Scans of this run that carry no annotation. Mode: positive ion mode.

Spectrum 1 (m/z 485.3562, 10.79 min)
109.104 ... 8%
131.065 ... 9%
135.081 ... 8%
137.097 ... 7%
157.108 ... 7%
200.921 ... 8%
217.196 ... 7%
255.208 ... 7%
261.133 ... 7%
315.327 ... 7%
321.274 ... 26%
327.222 ... 7%
337.202 ... 12%
485.359 ... 100%

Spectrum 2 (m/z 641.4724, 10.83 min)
321.241 ... 20%
322.244 ... 9%
327.223 ... 13%
341.206 ... 10%
343.143 ... 8%
343.220 ... 100%
344.225 ... 36%
345.234 ... 24%
355.217 ... 15%
356.210 ... 13%
357.225 ... 9%
373.217 ... 11%
487.053 ... 8%
641.463 ... 8%

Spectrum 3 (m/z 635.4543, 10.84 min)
283.094 ... 13%
301.130 ... 12%
321.237 ... 64%
327.228 ... 15%
329.233 ... 13%
335.121 ... 23%
337.201 ... 34%
338.193 ... 13%
339.187 ... 12%
355.212 ... 100%
356.215 ... 11%
373.222 ... 36%
633.445 ... 16%
635.454 ... 35%

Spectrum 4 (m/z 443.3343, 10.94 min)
107.089 ... 14%
133.007 ... 11%
149.127 ... 15%
163.144 ... 17%
165.089 ... 72%
175.011 ... 14%
191.048 ... 14%
203.180 ... 29%
213.933 ... 12%
253.161 ... 12%
269.222 ... 18%
291.073 ... 12%
391.205 ... 12%
443.329 ... 100%

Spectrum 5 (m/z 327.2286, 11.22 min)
149.122 ... 11%
176.981 ... 10%
178.163 ... 9%
199.066 ... 9%
199.158 ... 9%
235.894 ... 10%
255.028 ... 9%
280.176 ... 11%
285.167 ... 11%
290.141 ... 10%
295.054 ... 12%
304.192 ... 11%
325.217 ... 20%
327.229 ... 100%

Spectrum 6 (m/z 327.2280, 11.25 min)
95.087 ... 9%
131.011 ... 9%
147.122 ... 10%
154.995 ... 12%
176.986 ... 9%
191.147 ... 9%
238.128 ... 9%
267.161 ... 9%
268.116 ... 10%
285.171 ... 10%
303.129 ... 9%
303.188 ... 13%
325.209 ... 14%
327.226 ... 100%

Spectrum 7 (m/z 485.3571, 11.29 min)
145.017 ... 9%
151.112 ... 9%
188.115 ... 10%
233.024 ... 10%
281.158 ... 9%
299.224 ... 9%
301.149 ... 10%
315.186 ... 9%
321.272 ... 16%
323.255 ... 10%
421.806 ... 8%
470.362 ... 11%
483.334 ... 12%
485.357 ... 100%

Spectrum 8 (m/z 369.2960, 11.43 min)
116.970 ... 28%
145.027 ... 48%
158.979 ... 31%
161.057 ... 49%
174.992 ... 23%
176.992 ... 27%
177.054 ... 100%
185.014 ... 23%
189.001 ... 31%
253.084 ... 25%
285.113 ... 31%
327.230 ... 27%
328.231 ... 32%
369.298 ... 24%

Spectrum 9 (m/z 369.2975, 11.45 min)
117.034 ... 25%
130.998 ... 19%
137.058 ... 29%
145.028 ... 64%
146.037 ... 18%
149.060 ... 26%
151.044 ... 19%
174.989 ... 21%
177.054 ... 100%
178.060 ... 20%
185.008 ... 20%
189.008 ... 22%
327.227 ... 27%
369.301 ... 21%

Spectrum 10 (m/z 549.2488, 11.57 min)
293.179 ... 15%
311.190 ... 20%
312.198 ... 8%
315.182 ... 8%
329.192 ... 5%
433.191 ... 7%
447.228 ... 5%
450.234 ... 6%
475.212 ... 9%
493.261 ... 7%
494.252 ... 7%
521.252 ... 43%
522.257 ... 16%
549.248 ... 100%

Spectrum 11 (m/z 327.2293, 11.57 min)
124.086 ... 20%
141.996 ... 11%
178.174 ... 12%
185.132 ... 13%
216.888 ... 11%
232.070 ... 11%
247.245 ... 12%
257.265 ... 12%
259.089 ... 12%
277.193 ... 11%
282.286 ... 14%
285.273 ... 13%
319.180 ... 12%
327.230 ... 100%

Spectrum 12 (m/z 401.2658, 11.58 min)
109.104 ... 13%
113.058 ... 10%
120.083 ... 12%
121.105 ... 7%
123.116 ... 7%
133.932 ... 7%
135.120 ... 8%
149.135 ... 17%
162.141 ... 6%
190.168 ... 10%
224.978 ... 7%
355.223 ... 8%
399.301 ... 8%
401.264 ... 100%

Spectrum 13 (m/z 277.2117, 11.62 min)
105.068 ... 9%
108.056 ... 11%
121.032 ... 11%
148.078 ... 8%
149.024 ... 100%
151.068 ... 9%
151.118 ... 10%
161.129 ... 9%
165.093 ... 9%
191.021 ... 9%
233.161 ... 9%
245.170 ... 9%
257.223 ... 10%
275.284 ... 10%

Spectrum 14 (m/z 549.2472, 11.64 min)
241.159 ... 9%
293.176 ... 20%
311.193 ... 35%
329.199 ... 9%
351.239 ... 9%
421.248 ... 12%
477.241 ... 8%
492.219 ... 10%
494.247 ... 11%
495.275 ... 10%
521.249 ... 38%
522.259 ... 20%
523.266 ... 50%
549.247 ... 100%

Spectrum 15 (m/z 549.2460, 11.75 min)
280.146 ... 8%
293.178 ... 19%
299.196 ... 9%
312.194 ... 10%
329.195 ... 13%
463.208 ... 8%
493.252 ... 13%
493.316 ... 9%
495.272 ... 9%
495.380 ... 8%
522.256 ... 22%
523.261 ... 30%
524.280 ... 8%
549.251 ... 100%

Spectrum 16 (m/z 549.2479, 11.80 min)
163.142 ... 10%
310.784 ... 10%
311.192 ... 10%
328.055 ... 10%
421.230 ... 16%
437.200 ... 10%
476.221 ... 12%
521.253 ... 20%
522.260 ... 13%
523.266 ... 26%
524.267 ... 12%
533.205 ... 10%
547.227 ... 14%
549.249 ... 100%

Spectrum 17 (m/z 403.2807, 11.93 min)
119.091 ... 14%
120.008 ... 17%
149.130 ... 24%
150.029 ... 16%
151.983 ... 19%
197.021 ... 19%
263.035 ... 15%
269.092 ... 15%
272.805 ... 15%
318.158 ... 14%
333.141 ... 17%
337.205 ... 20%
401.261 ... 20%
403.279 ... 100%

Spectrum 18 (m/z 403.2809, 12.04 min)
133.062 ... 17%
137.061 ... 13%
156.999 ... 12%
167.999 ... 14%
171.138 ... 34%
189.127 ... 17%
229.928 ... 12%
247.169 ... 15%
265.196 ... 14%
274.792 ... 13%
303.224 ... 12%
343.170 ... 23%
371.255 ... 16%
403.281 ... 100%

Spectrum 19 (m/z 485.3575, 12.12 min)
105.981 ... 9%
113.091 ... 13%
191.010 ... 11%
221.145 ... 9%
237.218 ... 9%
252.940 ... 10%
256.270 ... 9%
281.108 ... 9%
285.105 ... 9%
337.281 ... 15%
370.791 ... 10%
482.422 ... 9%
483.245 ... 9%
485.359 ... 100%

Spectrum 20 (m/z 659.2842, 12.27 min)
95.089 ... 12%
156.991 ... 10%
199.052 ... 10%
230.232 ... 17%
277.136 ... 10%
282.269 ... 17%
283.105 ... 10%
285.105 ... 10%
308.985 ... 10%
338.257 ... 15%
356.274 ... 12%
387.147 ... 11%
582.249 ... 12%
659.282 ... 100%

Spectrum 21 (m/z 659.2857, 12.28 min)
119.085 ... 10%
145.032 ... 8%
177.167 ... 11%
233.195 ... 8%
291.240 ... 8%
297.793 ... 7%
302.150 ... 12%
309.256 ... 17%
355.265 ... 17%
356.260 ... 14%
377.171 ... 7%
486.962 ... 9%
618.203 ... 8%
659.285 ... 100%

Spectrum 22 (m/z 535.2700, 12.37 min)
256.938 ... 9%
272.942 ... 9%
283.972 ... 9%
284.949 ... 11%
288.954 ... 10%
298.987 ... 9%
300.967 ... 10%
312.156 ... 19%
339.022 ... 10%
368.022 ... 12%
375.021 ... 9%
395.082 ... 10%
476.245 ... 10%
535.269 ... 100%

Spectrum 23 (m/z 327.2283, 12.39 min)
121.102 ... 12%
138.127 ... 14%
140.988 ... 11%
180.185 ... 12%
194.183 ... 16%
194.867 ... 12%
208.196 ... 11%
212.880 ... 14%
213.813 ... 12%
227.016 ... 12%
233.900 ... 11%
234.118 ... 12%
236.105 ... 14%
327.228 ... 100%

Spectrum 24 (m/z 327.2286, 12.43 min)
129.994 ... 8%
149.157 ... 8%
167.106 ... 8%
174.990 ... 9%
220.866 ... 15%
224.981 ... 9%
233.902 ... 10%
235.895 ... 9%
238.878 ... 9%
255.101 ... 9%
264.036 ... 10%
284.877 ... 9%
325.212 ... 14%
327.231 ... 100%

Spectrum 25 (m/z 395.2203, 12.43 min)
140.003 ... 32%
158.994 ... 73%
170.995 ... 72%
173.011 ... 100%
174.990 ... 76%
176.985 ... 36%
177.007 ... 35%
184.985 ... 57%
185.010 ... 44%
189.006 ... 78%
199.000 ... 36%
199.027 ... 53%
313.166 ... 43%
331.176 ... 40%

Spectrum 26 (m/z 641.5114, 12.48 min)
140.073 ... 16%
147.033 ... 16%
177.114 ... 26%
185.009 ... 16%
285.199 ... 24%
285.235 ... 23%
305.240 ... 16%
343.277 ... 17%
351.253 ... 16%
359.251 ... 20%
385.721 ... 18%
393.095 ... 17%
411.324 ... 18%
641.509 ... 100%

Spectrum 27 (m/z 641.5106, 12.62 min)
125.093 ... 6%
259.127 ... 6%
285.333 ... 6%
314.140 ... 6%
339.285 ... 22%
340.190 ... 8%
351.243 ... 9%
361.274 ... 13%
363.274 ... 6%
392.170 ... 7%
408.861 ... 7%
419.976 ... 6%
639.400 ... 9%
641.510 ... 100%

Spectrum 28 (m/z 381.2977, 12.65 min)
131.000 ... 46%
143.000 ... 28%
153.021 ... 27%
167.037 ... 39%
170.996 ... 71%
172.992 ... 30%
174.990 ... 73%
184.986 ... 33%
185.011 ... 93%
187.004 ... 37%
189.005 ... 100%
191.001 ... 28%
199.026 ... 56%
201.021 ... 29%

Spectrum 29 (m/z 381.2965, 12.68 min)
143.000 ... 38%
153.021 ... 26%
157.015 ... 31%
167.038 ... 31%
170.996 ... 72%
172.990 ... 30%
174.990 ... 50%
181.051 ... 29%
185.010 ... 100%
187.005 ... 29%
189.005 ... 70%
199.003 ... 30%
199.024 ... 55%
201.019 ... 25%

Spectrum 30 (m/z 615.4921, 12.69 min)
91.057 ... 16%
175.141 ... 20%
191.904 ... 14%
199.150 ... 14%
285.021 ... 13%
299.146 ... 16%
301.098 ... 15%
315.201 ... 17%
329.176 ... 14%
335.254 ... 14%
461.170 ... 14%
470.049 ... 14%
613.440 ... 37%
615.495 ... 100%

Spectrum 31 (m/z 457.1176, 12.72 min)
137.093 ... 13%
149.094 ... 18%
163.118 ... 15%
165.092 ... 100%
177.089 ... 14%
191.105 ... 12%
203.109 ... 13%
205.122 ... 19%
229.122 ... 10%
255.171 ... 10%
275.201 ... 10%
413.340 ... 12%
454.345 ... 17%
455.345 ... 11%

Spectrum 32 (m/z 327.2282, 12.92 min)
165.120 ... 16%
192.872 ... 16%
197.133 ... 11%
215.889 ... 22%
217.880 ... 11%
227.022 ... 9%
230.869 ... 11%
233.899 ... 16%
235.893 ... 12%
238.877 ... 13%
240.869 ... 13%
243.888 ... 17%
256.897 ... 11%
327.227 ... 100%

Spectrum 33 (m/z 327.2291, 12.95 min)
176.857 ... 16%
192.879 ... 23%
193.878 ... 18%
195.865 ... 20%
217.881 ... 14%
220.870 ... 25%
222.867 ... 14%
230.864 ... 15%
233.897 ... 19%
243.880 ... 15%
261.891 ... 21%
263.884 ... 14%
325.209 ... 19%
327.229 ... 100%

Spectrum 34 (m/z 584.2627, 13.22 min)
211.085 ... 3%
227.117 ... 5%
269.105 ... 6%
271.107 ... 5%
271.144 ... 3%
286.131 ... 27%
287.136 ... 7%
288.142 ... 3%
297.123 ... 7%
299.139 ... 100%
300.141 ... 20%
301.151 ... 4%
504.357 ... 3%
584.262 ... 5%

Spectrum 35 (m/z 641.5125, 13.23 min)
121.113 ... 7%
162.032 ... 7%
173.155 ... 7%
174.022 ... 9%
179.154 ... 8%
285.238 ... 11%
299.141 ... 12%
306.235 ... 7%
337.280 ... 10%
359.249 ... 12%
577.414 ... 7%
623.126 ... 8%
639.416 ... 15%
641.509 ... 100%

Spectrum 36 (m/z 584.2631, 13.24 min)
211.087 ... 4%
224.107 ... 4%
227.116 ... 8%
228.121 ... 4%
269.103 ... 4%
271.139 ... 4%
286.130 ... 32%
287.133 ... 5%
288.141 ... 5%
297.121 ... 7%
299.140 ... 100%
300.143 ... 24%
301.152 ... 7%
584.260 ... 6%

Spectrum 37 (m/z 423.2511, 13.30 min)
152.995 ... 44%
158.996 ... 78%
169.010 ... 31%
170.996 ... 47%
173.011 ... 59%
174.992 ... 100%
176.986 ... 40%
184.984 ... 43%
185.011 ... 40%
189.007 ... 55%
199.001 ... 48%
199.024 ... 31%
341.200 ... 40%
359.208 ... 30%

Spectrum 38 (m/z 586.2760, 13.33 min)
147.114 ... 7%
160.087 ... 7%
211.082 ... 8%
273.159 ... 6%
286.129 ... 16%
287.132 ... 10%
288.145 ... 37%
298.129 ... 7%
299.138 ... 82%
300.141 ... 29%
301.153 ... 100%
302.157 ... 12%
390.184 ... 5%
586.268 ... 6%

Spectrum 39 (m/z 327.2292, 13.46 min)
115.966 ... 23%
158.154 ... 12%
192.874 ... 16%
193.806 ... 12%
210.887 ... 13%
215.888 ... 17%
217.880 ... 14%
233.900 ... 22%
261.894 ... 18%
284.292 ... 14%
285.276 ... 16%
285.298 ... 16%
325.220 ... 12%
327.227 ... 100%

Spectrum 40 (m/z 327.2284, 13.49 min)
96.086 ... 10%
123.109 ... 10%
128.113 ... 11%
128.966 ... 12%
147.112 ... 11%
238.879 ... 16%
243.883 ... 12%
249.257 ... 11%
262.917 ... 10%
272.257 ... 11%
284.294 ... 14%
285.281 ... 18%
325.208 ... 16%
327.228 ... 100%

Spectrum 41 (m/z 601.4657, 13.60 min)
136.122 ... 8%
165.085 ... 9%
172.204 ... 7%
252.293 ... 10%
264.268 ... 8%
277.110 ... 8%
279.139 ... 8%
301.157 ... 10%
341.280 ... 7%
402.311 ... 9%
414.284 ... 8%
432.331 ... 9%
599.406 ... 8%
601.463 ... 100%

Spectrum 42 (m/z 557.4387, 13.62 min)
109.100 ... 5%
147.960 ... 5%
185.867 ... 4%
187.094 ... 5%
215.994 ... 4%
223.143 ... 4%
249.259 ... 4%
313.175 ... 4%
325.992 ... 5%
372.171 ... 5%
394.369 ... 5%
536.545 ... 6%
555.372 ... 9%
557.438 ... 100%

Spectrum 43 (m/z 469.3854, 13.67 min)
49.999 ... 3%
118.979 ... 3%
130.998 ... 3%
139.086 ... 3%
151.025 ... 3%
213.040 ... 3%
233.198 ... 3%
259.908 ... 3%
279.106 ... 3%
417.886 ... 3%
466.528 ... 5%
467.365 ... 4%
467.546 ... 4%
469.386 ... 100%

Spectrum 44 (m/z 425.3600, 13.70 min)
109.100 ... 5%
115.967 ... 5%
143.003 ... 4%
173.014 ... 7%
174.992 ... 5%
191.005 ... 3%
197.116 ... 4%
199.005 ... 3%
207.066 ... 3%
285.049 ... 3%
334.826 ... 4%
348.204 ... 3%
410.052 ... 3%
425.359 ... 100%

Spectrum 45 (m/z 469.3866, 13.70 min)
81.054 ... 4%
132.028 ... 3%
151.157 ... 4%
165.129 ... 3%
165.165 ... 3%
184.893 ... 4%
212.246 ... 3%
214.257 ... 3%
265.084 ... 3%
351.189 ... 3%
357.192 ... 3%
425.121 ... 3%
466.543 ... 4%
469.387 ... 100%

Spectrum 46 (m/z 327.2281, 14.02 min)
143.947 ... 11%
203.897 ... 11%
210.883 ... 20%
227.022 ... 11%
228.899 ... 12%
233.902 ... 21%
235.896 ... 18%
243.904 ... 12%
258.883 ... 15%
262.898 ... 15%
266.214 ... 11%
279.909 ... 15%
325.210 ... 19%
327.229 ... 100%

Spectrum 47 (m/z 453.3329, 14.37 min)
157.084 ... 10%
185.023 ... 9%
187.036 ... 100%
187.081 ... 10%
188.040 ... 8%
189.065 ... 8%
195.079 ... 9%
205.045 ... 8%
209.078 ... 8%
224.148 ... 9%
228.054 ... 8%
320.244 ... 9%
359.165 ... 9%
379.269 ... 8%

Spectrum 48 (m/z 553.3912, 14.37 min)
144.999 ... 11%
221.096 ... 12%
247.890 ... 11%
284.164 ... 16%
294.025 ... 11%
313.176 ... 100%
314.179 ... 22%
314.239 ... 13%
315.178 ... 13%
386.886 ... 13%
387.211 ... 16%
507.435 ... 12%
551.363 ... 20%
553.397 ... 63%

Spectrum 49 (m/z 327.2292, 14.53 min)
86.947 ... 14%
123.116 ... 13%
124.091 ... 13%
142.119 ... 16%
210.885 ... 13%
215.891 ... 19%
230.130 ... 13%
233.897 ... 15%
240.875 ... 18%
246.904 ... 13%
261.888 ... 13%
283.330 ... 14%
325.212 ... 14%
327.230 ... 100%

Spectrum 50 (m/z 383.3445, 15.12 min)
92.102 ... 11%
135.114 ... 10%
147.113 ... 9%
186.118 ... 16%
187.123 ... 75%
188.124 ... 16%
199.112 ... 9%
199.140 ... 9%
213.138 ... 10%
259.163 ... 13%
341.359 ... 9%
368.315 ... 11%
370.342 ... 10%
383.343 ... 100%

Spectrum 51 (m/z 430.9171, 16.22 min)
158.965 ... 100%
160.977 ... 5%
175.103 ... 6%
179.105 ... 5%
182.107 ... 5%
182.892 ... 5%
184.891 ... 11%
226.954 ... 42%
268.061 ... 5%
269.150 ... 5%
311.214 ... 5%
373.225 ... 5%
428.257 ... 6%
429.329 ... 7%

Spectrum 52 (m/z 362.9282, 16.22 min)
90.983 ... 8%
118.092 ... 8%
124.085 ... 9%
158.966 ... 100%
175.139 ... 8%
192.068 ... 7%
213.091 ... 8%
226.954 ... 38%
228.065 ... 8%
281.171 ... 8%
289.251 ... 8%
336.898 ... 9%
361.161 ... 10%
361.343 ... 9%

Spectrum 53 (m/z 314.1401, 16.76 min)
156.889 ... 80%
158.919 ... 25%
174.901 ... 100%
175.905 ... 19%
186.898 ... 25%
192.911 ... 39%
202.889 ... 23%
208.881 ... 41%
210.921 ... 25%
216.866 ... 18%
220.901 ... 17%
230.889 ... 42%
238.915 ... 26%
248.900 ... 33%

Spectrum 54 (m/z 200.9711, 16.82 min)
96.939 ... 27%
96.962 ... 28%
113.964 ... 39%
114.957 ... 31%
115.950 ... 18%
115.981 ... 82%
116.928 ... 19%
116.973 ... 23%
128.946 ... 30%
131.975 ... 100%
132.972 ... 32%
135.945 ... 20%
141.971 ... 21%
149.986 ... 27%

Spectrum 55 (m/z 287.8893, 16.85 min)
128.870 ... 33%
156.866 ... 23%
172.861 ... 72%
179.885 ... 27%
180.885 ... 32%
190.872 ... 100%
191.874 ... 24%
192.907 ... 23%
200.870 ... 34%
208.884 ... 93%
210.922 ... 23%
226.892 ... 44%
227.892 ... 38%
248.898 ... 22%

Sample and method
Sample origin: Homo sapiens
Mass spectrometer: maXis
Study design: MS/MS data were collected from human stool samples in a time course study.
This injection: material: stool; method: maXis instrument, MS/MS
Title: Human Stool Study from Human Stool
Repository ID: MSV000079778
